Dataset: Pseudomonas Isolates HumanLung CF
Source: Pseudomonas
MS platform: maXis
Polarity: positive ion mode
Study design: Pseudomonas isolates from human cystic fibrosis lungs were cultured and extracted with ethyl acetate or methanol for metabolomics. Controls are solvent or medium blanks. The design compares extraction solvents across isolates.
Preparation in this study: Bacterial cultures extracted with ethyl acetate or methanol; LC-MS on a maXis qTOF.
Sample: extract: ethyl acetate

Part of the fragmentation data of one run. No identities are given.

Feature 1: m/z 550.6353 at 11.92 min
strong (>30%): 550.627 481.260 311.290 270.278
medium (5-30%): 548.630 548.561 547.431 547.317 543.367 530.533 521.705 509.557 485.239 483.334 483.273 468.351 467.189 461.226 435.253 414.036 396.691 349.008 334.261 298.354 298.314 287.149 283.264 273.057 257.069 254.139 242.926 215.086 186.083 172.810 121.065 108.080

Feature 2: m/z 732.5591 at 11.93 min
strong (>30%): 732.555 730.541 730.481 729.464 728.464 590.516 589.517 480.243 415.219 301.206 294.284 185.994 184.074 123.096
medium (5-30%): 730.374 729.634 718.479 707.598 694.469 693.432 686.621 592.522 564.509 430.963 391.189 389.169 348.291 301.130 296.226 254.257 168.152 165.172 163.146 116.054 97.026 89.943

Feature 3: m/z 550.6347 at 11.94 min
strong (>30%): 547.312 508.546 482.264 481.262 433.267 311.293 305.110 232.126
medium (5-30%): 547.656 547.502 533.422 531.538 477.733 428.245 402.945 399.175 384.246 363.181 345.134 304.766 298.301 294.929 270.276 233.979 227.126 226.950 221.761 212.146 155.072 132.987 129.987 126.943 102.108 67.965

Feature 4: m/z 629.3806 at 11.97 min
strong (>30%): 627.547 627.375 627.322 627.268 626.994 626.331 625.400 609.790 581.394 561.399 552.351 476.291 430.922 412.236 396.734 369.174 367.242 363.902 324.109 312.298 269.208 267.184 267.002 265.959 264.139 261.069 233.231 183.968 172.115 160.975 158.959 108.079

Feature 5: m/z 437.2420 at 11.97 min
strong (>30%): 437.236
medium (5-30%): 435.214 389.848 355.176 319.153 304.971 263.949 232.896 227.958 227.166 226.953 224.889 217.095
weak (<5%): 434.215 434.146 239.154 184.992 157.080

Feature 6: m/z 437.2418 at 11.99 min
strong (>30%): 437.238
medium (5-30%): 435.288 435.216 434.353 410.280 373.227 369.190 357.155 320.855 309.988 301.206 282.964 261.134 220.764 184.883 135.008
weak (<5%): 435.135 362.905

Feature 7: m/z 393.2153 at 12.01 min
strong (>30%): 391.326 391.208 391.197 390.930 390.214 390.116 386.834 343.820 323.068 273.002 260.132 253.103 189.156 189.085 167.034 149.029

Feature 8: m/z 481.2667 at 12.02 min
strong (>30%): 481.262 441.296
medium (5-30%): 479.240 478.284 474.304 473.157 413.243 397.139 382.051 377.247 349.257 335.171 323.208 299.995 285.009 283.168 275.123 241.013 231.090 226.962 221.119 201.033 191.027 174.933
weak (<5%): 479.378 442.308 437.216 317.084

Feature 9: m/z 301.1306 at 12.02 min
strong (>30%): 299.223 299.168 299.107 283.182 265.162 256.923 245.164 213.138 190.027 184.892 173.130 163.968
medium (5-30%): 298.343 255.970 221.987

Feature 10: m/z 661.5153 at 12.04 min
strong (>30%): 659.524 659.375 658.377 657.939 656.062 630.437 590.435 587.249 565.188 535.233 533.356 519.336 508.286 496.308 496.241 495.249 492.362 489.109 465.192 459.191 439.353 439.228 417.429 415.147 409.269 351.989 349.116 345.009 320.965 275.123 269.238 265.960 227.205 214.121 177.000 167.150

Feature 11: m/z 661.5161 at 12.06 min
strong (>30%): 661.507
medium (5-30%): 659.600 659.487 659.372 658.592 658.359 658.306 591.487 495.257 435.304 326.162 247.181 163.146 163.067 150.957 136.117
weak (<5%): 623.412 618.350 604.818 597.695 591.083 590.531 545.452 533.335 527.872 526.136 505.311 494.191 438.402 366.187 360.037 256.907 237.146 217.107 215.121 113.096

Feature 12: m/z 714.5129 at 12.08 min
strong (>30%): 714.504 577.519
medium (5-30%): 711.423 578.521 573.482 551.500 239.235 164.009 120.966
weak (<5%): 672.471 671.458 575.505 552.512 480.309 433.229 313.272 265.254 240.239
